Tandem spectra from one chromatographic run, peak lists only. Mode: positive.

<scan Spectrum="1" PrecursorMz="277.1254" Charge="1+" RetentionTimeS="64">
<data>
  <ion mz="100.989" intensity="29"/>
  <ion mz="110.071" intensity="30"/>
  <ion mz="142.926" intensity="64"/>
  <ion mz="159.979" intensity="47"/>
  <ion mz="160.880" intensity="83"/>
  <ion mz="162.908" intensity="66"/>
  <ion mz="173.858" intensity="42"/>
  <ion mz="173.979" intensity="45"/>
  <ion mz="174.046" intensity="28"/>
  <ion mz="180.093" intensity="28"/>
  <ion mz="190.018" intensity="70"/>
  <ion mz="196.979" intensity="49"/>
  <ion mz="204.813" intensity="52"/>
  <ion mz="208.117" intensity="30"/>
  <ion mz="208.871" intensity="44"/>
  <ion mz="218.904" intensity="26"/>
  <ion mz="218.926" intensity="30"/>
  <ion mz="224.928" intensity="37"/>
  <ion mz="233.071" intensity="45"/>
  <ion mz="234.123" intensity="43"/>
  <ion mz="234.896" intensity="28"/>
  <ion mz="235.128" intensity="31"/>
  <ion mz="239.957" intensity="56"/>
  <ion mz="240.928" intensity="35"/>
  <ion mz="258.847" intensity="36"/>
  <ion mz="261.859" intensity="62"/>
  <ion mz="262.854" intensity="53"/>
  <ion mz="277.128" intensity="999"/>
</data>
</scan>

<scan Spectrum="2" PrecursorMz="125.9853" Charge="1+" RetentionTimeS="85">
<data>
  <ion mz="109.028" intensity="999"/>
  <ion mz="109.049" intensity="48"/>
</data>
</scan>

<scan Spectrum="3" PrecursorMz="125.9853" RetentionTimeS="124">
<data>
  <ion mz="100.023" intensity="999"/>
  <ion mz="100.031" intensity="214"/>
  <ion mz="101.272" intensity="38"/>
  <ion mz="116.138" intensity="147"/>
</data>
</scan>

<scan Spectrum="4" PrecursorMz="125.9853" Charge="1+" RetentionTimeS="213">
<data>
  <ion mz="100.076" intensity="999"/>
  <ion mz="100.097" intensity="45"/>
  <ion mz="104.576" intensity="57"/>
</data>
</scan>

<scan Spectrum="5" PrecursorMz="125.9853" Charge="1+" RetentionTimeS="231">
<data>
  <ion mz="103.052" intensity="999"/>
  <ion mz="103.072" intensity="42"/>
  <ion mz="103.083" intensity="17"/>
  <ion mz="103.095" intensity="14"/>
  <ion mz="105.961" intensity="250"/>
  <ion mz="105.975" intensity="48"/>
  <ion mz="105.989" intensity="20"/>
  <ion mz="111.900" intensity="11"/>
  <ion mz="112.955" intensity="24"/>
</data>
</scan>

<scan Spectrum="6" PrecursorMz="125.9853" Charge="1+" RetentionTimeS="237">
<data>
  <ion mz="101.930" intensity="999"/>
  <ion mz="101.968" intensity="49"/>
  <ion mz="112.938" intensity="574"/>
  <ion mz="112.948" intensity="127"/>
</data>
</scan>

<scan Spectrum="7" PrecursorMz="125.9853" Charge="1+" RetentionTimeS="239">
<data>
  <ion mz="101.178" intensity="176"/>
  <ion mz="104.649" intensity="175"/>
  <ion mz="112.111" intensity="999"/>
</data>
</scan>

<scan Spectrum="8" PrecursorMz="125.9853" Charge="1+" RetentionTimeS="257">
<data>
  <ion mz="100.960" intensity="754"/>
  <ion mz="100.973" intensity="128"/>
  <ion mz="103.050" intensity="282"/>
  <ion mz="103.058" intensity="109"/>
  <ion mz="105.952" intensity="448"/>
  <ion mz="105.958" intensity="190"/>
  <ion mz="111.941" intensity="999"/>
  <ion mz="111.951" intensity="271"/>
  <ion mz="111.964" intensity="61"/>
  <ion mz="112.913" intensity="209"/>
</data>
</scan>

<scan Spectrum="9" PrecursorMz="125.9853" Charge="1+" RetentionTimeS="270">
<data>
  <ion mz="103.057" intensity="999"/>
  <ion mz="103.067" intensity="333"/>
  <ion mz="103.082" intensity="48"/>
  <ion mz="106.967" intensity="206"/>
</data>
</scan>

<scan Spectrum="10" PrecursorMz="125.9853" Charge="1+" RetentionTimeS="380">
<data>
  <ion mz="111.593" intensity="999"/>
  <ion mz="111.613" intensity="47"/>
</data>
</scan>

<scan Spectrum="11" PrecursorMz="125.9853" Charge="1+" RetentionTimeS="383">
<data>
  <ion mz="100.957" intensity="999"/>
  <ion mz="100.970" intensity="182"/>
  <ion mz="104.902" intensity="812"/>
  <ion mz="104.916" intensity="115"/>
</data>
</scan>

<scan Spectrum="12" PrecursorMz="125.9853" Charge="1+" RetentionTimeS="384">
<data>
  <ion mz="100.955" intensity="999"/>
  <ion mz="100.962" intensity="197"/>
  <ion mz="100.968" intensity="149"/>
  <ion mz="100.977" intensity="81"/>
</data>
</scan>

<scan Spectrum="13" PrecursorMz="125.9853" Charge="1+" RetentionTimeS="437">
<data>
  <ion mz="104.009" intensity="722"/>
  <ion mz="106.968" intensity="999"/>
  <ion mz="106.976" intensity="256"/>
  <ion mz="106.998" intensity="42"/>
  <ion mz="108.050" intensity="292"/>
  <ion mz="108.059" intensity="58"/>
  <ion mz="111.053" intensity="988"/>
</data>
</scan>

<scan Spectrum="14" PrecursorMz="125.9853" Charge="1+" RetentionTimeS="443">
<data>
  <ion mz="109.070" intensity="999"/>
  <ion mz="109.080" intensity="300"/>
  <ion mz="120.710" intensity="122"/>
</data>
</scan>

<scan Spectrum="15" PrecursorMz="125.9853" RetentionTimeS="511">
<data>
  <ion mz="100.028" intensity="999"/>
  <ion mz="108.046" intensity="369"/>
</data>
</scan>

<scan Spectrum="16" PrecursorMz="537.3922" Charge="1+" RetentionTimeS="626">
<data>
  <ion mz="147.065" intensity="81"/>
  <ion mz="148.062" intensity="33"/>
  <ion mz="148.067" intensity="31"/>
  <ion mz="149.062" intensity="22"/>
  <ion mz="221.081" intensity="29"/>
  <ion mz="281.049" intensity="126"/>
  <ion mz="281.286" intensity="18"/>
  <ion mz="282.050" intensity="135"/>
  <ion mz="282.072" intensity="17"/>
  <ion mz="282.273" intensity="16"/>
  <ion mz="283.047" intensity="126"/>
  <ion mz="284.037" intensity="18"/>
  <ion mz="284.051" intensity="21"/>
  <ion mz="299.304" intensity="18"/>
  <ion mz="326.962" intensity="24"/>
  <ion mz="342.002" intensity="24"/>
  <ion mz="342.016" intensity="16"/>
  <ion mz="343.012" intensity="20"/>
  <ion mz="415.033" intensity="18"/>
  <ion mz="416.019" intensity="32"/>
  <ion mz="416.042" intensity="45"/>
  <ion mz="417.016" intensity="33"/>
  <ion mz="417.036" intensity="77"/>
  <ion mz="504.094" intensity="23"/>
  <ion mz="504.114" intensity="18"/>
  <ion mz="505.102" intensity="50"/>
  <ion mz="506.101" intensity="16"/>
  <ion mz="537.392" intensity="999"/>
</data>
</scan>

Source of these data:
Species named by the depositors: Environmental
Acquired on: Agilent 6545 LC/Q-TOF
Sample: material: ex vivo human gut microbiome community
Data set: Drug metabolism by the human gut microbiome
